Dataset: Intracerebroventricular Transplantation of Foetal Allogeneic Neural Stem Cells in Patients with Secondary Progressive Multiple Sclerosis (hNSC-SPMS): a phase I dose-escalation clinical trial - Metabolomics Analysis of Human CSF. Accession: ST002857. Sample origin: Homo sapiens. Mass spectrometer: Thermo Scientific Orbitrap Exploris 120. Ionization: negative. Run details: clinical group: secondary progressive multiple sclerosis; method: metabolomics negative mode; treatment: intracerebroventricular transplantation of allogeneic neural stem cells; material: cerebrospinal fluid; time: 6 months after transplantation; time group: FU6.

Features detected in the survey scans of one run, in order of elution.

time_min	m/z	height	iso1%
3.68	298.0508	3.8e5	-
3.68	802.1957	3.3e5	-
3.68	448.0640	1.7e5	-
3.68	285.0653	1.7e5	-
3.68	112.9550	1.6e5	-
3.68	242.0670	1.6e5	-
3.68	389.0765	1.6e5	-
3.68	103.0401	1.5e5	-
3.68	276.0537	1.2e5	-
3.68	577.1614	1.1e5	-
3.68	118.9328	6.8e5	-
3.68	159.9393	6.5e5	-
3.68	596.1744	5.8e5	32
3.68	574.1270	2.0e5	-
3.68	300.0982	1.5e5	-
3.68	99.9257	3.4e5	-
3.68	211.0464	2.9e5	-
3.68	421.1482	2.3e5	-
3.68	114.9493	2.3e5	-
3.68	93.0013	2.0e5	-
3.68	847.2020	1.9e5	-
3.68	300.0435	1.5e5	-
3.69	299.0988	1.3e6	-
3.69	316.0743	9.9e5	-
3.69	467.2866	8.8e5	-
3.69	151.0064	8.3e5	-
3.69	373.0452	7.6e5	-
3.69	277.0513	6.7e5	-
3.69	74.9908	6.1e5	-
3.69	168.0373	6.0e5	-
3.69	580.1615	5.6e5	-
3.69	321.0627	4.4e5	-
3.69	443.2423	4.0e5	-
3.69	227.0219	4.0e5	-
3.69	581.1584	3.6e5	-
3.69	156.9446	3.3e5	-
3.69	824.1835	3.2e5	-
3.69	247.0438	3.1e5	-
3.69	173.0251	2.9e5	-
3.69	801.1973	2.7e5	-
3.69	407.2656	2.6e5	-
3.69	135.8948	2.6e5	-
3.69	500.0905	2.1e5	-
3.69	781.0940	2.0e5	-
3.69	783.0924	1.8e5	-
3.69	782.0952	1.7e5	-
3.69	511.3586	6.7e5	-
3.69	447.0641	5.6e5	-
3.69	419.1515	4.9e5	-
3.69	365.1640	4.2e5	-
3.69	677.5497	3.5e5	46
3.69	576.1617	2.7e5	-
3.69	242.0383	1.1e5	-
3.69	150.9888	1.1e5	-
3.70	746.1184	2.6e5	-
3.70	611.3838	2.4e5	-
3.70	929.1327	2.0e5	-
3.70	375.0420	1.6e5	-
3.70	114.9362	4.5e5	-
3.70	523.0802	1.5e5	-
3.70	821.2099	1.4e5	-
3.70	114.0197	1.0e5	-
3.71	299.0809	4.8e5	-
3.71	656.1238	2.6e5	63
3.71	931.1304	2.6e5	68
3.71	423.0742	1.4e5	-
3.71	132.9002	1.2e5	-
3.71	641.1072	1.1e5	-
3.71	767.1554	1.0e5	-
3.71	893.1560	5.8e5	-
3.71	745.1180	3.6e5	-
3.71	655.0687	2.7e5	-
3.71	930.1335	2.1e5	-
3.71	656.0689	1.9e5	-
3.72	895.1548	4.3e5	-
3.72	761.1495	3.3e5	-
3.72	747.1160	2.6e5	-
3.72	367.2434	1.2e5	-
3.72	879.0855	9.1e5	69
3.72	655.1229	6.1e5	-
3.72	523.0621	5.6e5	37
3.72	762.1504	3.0e5	65
3.72	214.8594	1.7e5	-
3.72	731.0664	1.5e5	69
3.72	599.0608	1.5e5	-
3.72	581.0497	1.3e5	-
3.72	835.1331	8.0e4	-
3.73	824.1456	6.3e5	78
3.73	509.0644	2.1e5	-
3.73	112.9992	1.1e5	-
3.73	522.0831	9.3e4	-
3.73	858.0935	2.8e5	-
3.73	753.1033	1.1e5	-
3.73	395.2747	9.0e4	-
3.73	821.1162	5.1e5	76
3.73	859.0907	3.5e5	50
3.73	93.0206	1.4e5	-
3.73	731.1212	1.3e5	-
3.73	574.1096	1.3e5	-
3.73	820.1372	9.5e4	-
3.74	894.1567	4.4e5	-
3.74	803.1065	4.0e5	67
3.74	256.8463	3.1e5	-
3.74	857.0929	3.0e5	-
3.74	368.2656	1.9e5	-
3.74	468.2896	1.8e5	-
3.74	160.9375	1.3e5	-
3.74	819.1366	1.1e5	-
3.74	300.0436	8.6e4	-
3.74	425.1853	3.4e5	-
3.74	166.9937	3.0e5	-
3.74	136.8632	1.9e5	-
3.74	237.0985	1.2e5	-
3.74	307.1943	1.1e5	-
3.74	119.9329	8.8e4	-
3.74	223.1183	6.3e4	-
3.75	341.1740	6.4e5	-
3.75	174.8871	2.6e5	-
3.75	306.2012	2.2e5	-
3.75	520.3937	2.1e5	-
3.75	512.3620	2.1e5	-
3.75	163.0401	1.6e5	-
3.75	474.3883	1.5e5	-
3.75	804.1604	1.4e5	-
3.75	453.2710	1.3e5	-
3.75	535.0985	1.2e5	-
3.75	618.4853	1.1e5	-
3.75	781.1138	1.1e5	-
3.75	721.1472	1.0e5	-
3.75	207.1058	1.0e5	-
3.75	585.5285	8.2e4	-
3.75	112.0517	7.5e4	-
3.75	404.3098	7.1e4	-
3.75	180.0336	7.0e4	-
3.75	311.1174	6.9e4	-
3.75	285.0652	6.5e4	-
3.75	507.1216	5.6e5	42
3.75	87.0088	4.7e5	-
3.75	248.0799	3.7e5	35
3.75	343.1710	2.3e5	-
3.75	306.1967	1.7e5	33
3.75	519.1035	1.5e5	-
3.75	117.0557	1.5e5	-
3.75	159.0663	1.4e5	-
3.75	897.1532	1.2e5	-
3.75	516.3912	1.1e5	-
3.75	403.3248	1.1e5	-
3.75	257.8465	1.0e5	-
3.75	227.0414	9.5e4	-
3.75	954.1239	9.0e4	87
3.75	722.0929	8.8e4	-
3.75	411.1697	8.4e4	-
3.75	118.9696	8.2e4	-
3.75	279.2330	7.2e4	-
3.75	161.1004	7.1e4	-
3.76	645.1304	5.9e5	65
3.76	593.3733	4.3e5	41
3.76	101.0244	4.0e5	-
3.76	285.0832	2.5e5	-
3.76	607.2024	2.2e5	36
3.76	581.1405	1.9e5	49
3.76	465.3073	1.1e5	-
3.76	102.0197	9.7e4	-
3.76	448.0640	9.6e4	-
3.76	163.0615	8.8e4	-
3.76	394.2810	8.7e4	-
3.76	201.0768	8.4e4	-
3.76	187.0612	8.1e4	-
3.76	357.0139	7.8e4	-
3.76	617.2313	7.5e4	-
3.76	267.2331	7.3e4	-
3.76	953.1225	7.1e4	-
3.76	128.0353	1.3e6	-
3.76	417.3406	6.7e5	25
3.76	473.3851	5.8e5	-
3.76	329.2883	3.6e5	-
3.76	685.1155	3.3e5	-
3.76	253.2173	2.8e5	-
3.76	403.3064	2.6e5	-
3.76	92.9280	2.6e5	-
3.76	686.1161	2.4e5	54
3.76	281.2486	2.3e5	31
3.76	170.0071	2.1e5	-
3.76	222.1249	1.7e5	-
3.76	371.0658	1.6e5	-
3.76	269.2487	1.3e5	-
3.76	131.0350	1.2e5	-
3.76	723.0910	1.1e5	-
3.76	236.0964	1.0e5	-
3.76	536.3810	1.0e5	-
3.76	372.2941	9.9e4	-
3.76	371.1203	9.5e4	-
3.76	313.1147	9.0e4	-
3.76	215.0925	8.9e4	-
3.76	241.0745	8.5e4	-
3.76	171.0663	8.1e4	-
3.76	337.2362	8.0e4	-
3.76	176.8842	7.4e4	-
3.76	589.3366	7.1e4	-
3.76	579.3573	7.0e4	-
3.76	727.1071	7.0e4	-
3.76	547.4223	6.8e4	-
3.76	317.0725	6.4e4	-
3.77	103.0401	1.2e6	-
3.77	445.0847	6.2e5	33
3.77	593.1226	6.0e5	54
3.77	669.1750	5.7e5	43
3.77	351.2028	4.2e5	-
3.77	103.0037	3.7e5	-
3.77	232.9246	3.3e5	-
3.77	392.3094	2.7e5	-
3.77	129.0557	2.5e5	-
3.77	94.9806	2.4e5	-
3.77	121.0296	2.4e5	-
3.77	449.2944	2.4e5	-
3.77	117.0193	2.4e5	-
3.77	149.0608	2.1e5	-
3.77	216.0626	1.7e5	-
3.77	116.0353	1.6e5	-
3.77	705.0975	1.5e5	-
3.77	241.2173	1.5e5	-
3.77	185.0432	1.4e5	-
3.77	817.1579	1.4e5	-
3.77	75.0088	1.2e5	-
3.77	341.1090	1.2e5	-
3.77	351.2208	1.2e5	-
3.77	231.0874	1.1e5	-
3.77	140.9861	1.1e5	-
3.77	314.9281	1.1e5	-
3.77	156.0013	1.0e5	-
3.77	134.0347	9.0e4	-
3.77	179.0562	8.9e4	-
3.77	403.2886	8.7e4	-
3.77	132.0303	8.1e4	-
3.77	525.2015	7.9e4	-
3.77	203.0562	7.7e4	-
3.77	805.1595	7.3e4	-
3.77	467.2321	7.1e4	-
3.77	297.1196	7.0e4	-
3.77	685.1700	6.5e4	-
3.77	152.9864	6.5e4	-
3.77	520.1037	6.4e4	-
3.77	461.3487	6.4e4	-
3.77	669.1207	4.2e5	50
3.77	655.1592	4.2e5	39
3.77	846.6229	3.9e5	57
3.77	172.9580	2.9e5	-
3.77	179.0350	2.8e5	-
3.77	94.9251	1.6e5	-
3.77	729.1416	1.5e5	53
3.77	167.8366	1.4e5	-
3.77	687.5783	1.3e5	-
3.77	818.1585	1.3e5	-
3.77	201.9062	1.2e5	-
3.77	683.1723	1.1e5	-
3.77	198.9316	1.1e5	-
3.77	707.0944	1.0e5	66
3.77	820.6070	9.7e4	-
3.77	822.5779	8.4e4	-
3.77	804.6123	7.9e4	-
3.77	130.9573	7.9e4	-
3.77	136.8917	8.0e5	-
3.77	519.3907	7.8e5	-
3.77	160.9355	4.3e5	-
3.77	871.6907	1.9e5	53
3.77	161.9136	1.7e5	-
3.77	818.5921	1.4e5	61
3.77	832.6074	1.2e5	-
3.77	465.1096	7.6e4	-
3.78	223.7983	1.9e5	-
3.78	221.8005	1.8e5	-
3.78	169.8337	1.6e5	-
3.78	100.9336	1.3e5	-
3.78	214.8329	1.2e5	-
3.78	212.8347	1.1e5	-
3.78	225.7959	1.1e5	-
3.78	653.1436	1.0e5	-
3.78	403.2702	8.9e4	-
3.78	672.1187	6.9e4	-
3.78	390.2947	6.2e5	-
3.78	173.0819	2.3e5	-
3.78	145.0507	2.0e5	-
3.78	170.8333	1.4e5	-
3.78	311.0994	1.1e5	-
3.78	869.6760	1.0e5	-
3.78	210.9315	1.0e5	-
3.78	535.1350	6.6e4	-
3.78	245.8450	6.6e4	-
3.79	521.1373	1.3e6	37
3.79	187.0976	2.8e5	-
3.79	208.9346	2.0e5	-
3.79	132.8679	5.9e5	-
3.79	146.9831	6.6e4	-
3.80	201.0255	1.0e6	5
3.80	217.0030	6.0e5	-
3.80	234.9758	5.7e5	-
3.80	146.9660	4.1e5	-
3.80	235.9737	3.4e5	-
3.80	223.0207	2.5e5	-
3.80	236.9713	2.3e5	-
3.80	115.0401	2.2e5	-
3.80	187.0099	2.1e5	-
3.80	119.9470	1.7e5	-
3.80	174.0020	1.7e5	-
3.80	305.0231	1.4e5	-
3.80	202.9874	1.3e5	-
3.80	291.0074	1.3e5	-
3.80	297.2435	1.3e5	-
3.80	202.0263	1.2e5	-
3.80	524.1341	1.0e5	-
3.80	361.2595	8.8e4	-
3.80	171.0275	8.7e4	-
3.80	209.0043	8.1e4	-
3.80	124.0016	6.6e4	-
3.80	103.0401	5.5e5	-
3.80	101.0244	4.3e5	-
3.80	156.9909	3.4e5	-
3.80	272.8832	2.9e5	-
3.80	143.0714	1.7e5	-
3.80	315.1813	6.4e4	-
3.81	196.9015	4.7e5	-
3.81	171.1027	3.9e5	12
3.81	274.8792	3.4e5	-
3.81	157.0870	2.6e5	-
3.81	185.1183	1.8e5	-
3.81	242.1761	1.7e5	-
3.81	343.2125	1.0e5	-
3.81	198.8972	8.2e5	-
3.81	277.8744	6.0e5	-
3.81	118.9242	5.1e5	-
3.81	278.8704	4.2e5	-
3.81	176.9493	2.9e5	-
3.81	201.8928	2.3e5	-
3.81	122.9695	2.2e5	-
3.81	199.8971	1.2e5	-
3.81	223.0823	1.1e5	-
3.81	100.9676	8.2e4	-
3.81	161.9136	7.6e4	-
3.81	174.9536	7.4e4	-
3.81	199.1340	6.7e4	-
3.82	96.9601	1.3e6	-
3.82	136.8917	1.1e6	-
3.82	98.9720	9.0e5	-
3.82	178.9449	5.1e5	-
3.82	101.0244	4.1e5	-
3.82	180.9405	3.4e5	-
3.82	96.9763	2.0e5	-
3.82	356.8476	1.7e5	25
3.82	132.9002	1.6e5	-
3.82	436.8205	1.6e5	-
3.82	156.9973	1.5e5	-
3.82	213.1496	1.4e5	-
3.82	158.9931	1.3e5	-
3.82	416.8144	1.3e5	-
3.82	122.0724	1.2e5	-
3.82	311.1687	1.2e5	-
3.82	240.9081	1.1e5	-
3.82	202.9289	9.2e4	-
3.82	320.8805	8.2e4	-
3.82	244.9394	8.1e4	-
3.82	279.8704	8.0e4	-
3.82	318.8846	7.7e4	-
3.82	129.0921	6.9e4	-
3.82	227.1653	6.6e4	-
3.82	135.8948	4.3e5	-
3.82	137.8919	1.1e5	-
3.82	216.9094	1.1e5	-
3.82	143.1078	1.0e5	-
3.82	317.9223	9.3e4	-
3.82	238.8916	9.1e4	-
3.82	260.8733	9.0e4	-
3.82	292.8996	7.8e4	-
3.82	196.8854	7.2e4	-
3.82	258.9178	7.0e4	-
3.82	157.1234	3.8e5	10
3.82	236.9160	2.8e5	-
3.82	352.8562	2.6e5	26
3.82	238.9121	2.5e5	-
3.82	290.9033	1.5e5	-
3.82	316.8900	1.2e5	-
3.82	340.7960	1.2e5	-
3.82	337.7965	9.8e4	-
3.82	173.0092	8.9e4	-
3.82	256.9223	8.5e4	-
3.82	325.1844	8.4e4	-
3.82	339.7962	7.0e4	-
3.83	257.1758	4.8e5	-
3.83	88.9880	3.5e5	-
3.83	149.9447	1.1e5	-
3.83	338.7952	9.0e4	-
3.83	334.7975	8.1e4	-
3.83	238.8701	1.7e5	-
3.83	242.8727	9.0e4	-
3.84	171.1391	4.3e5	12
3.84	234.8721	1.5e5	-
3.84	271.2279	1.3e5	-
3.84	339.0029	9.8e4	-
3.84	147.9465	1.8e5	-
3.84	236.8705	1.0e5	-
3.85	240.8708	2.5e5	-
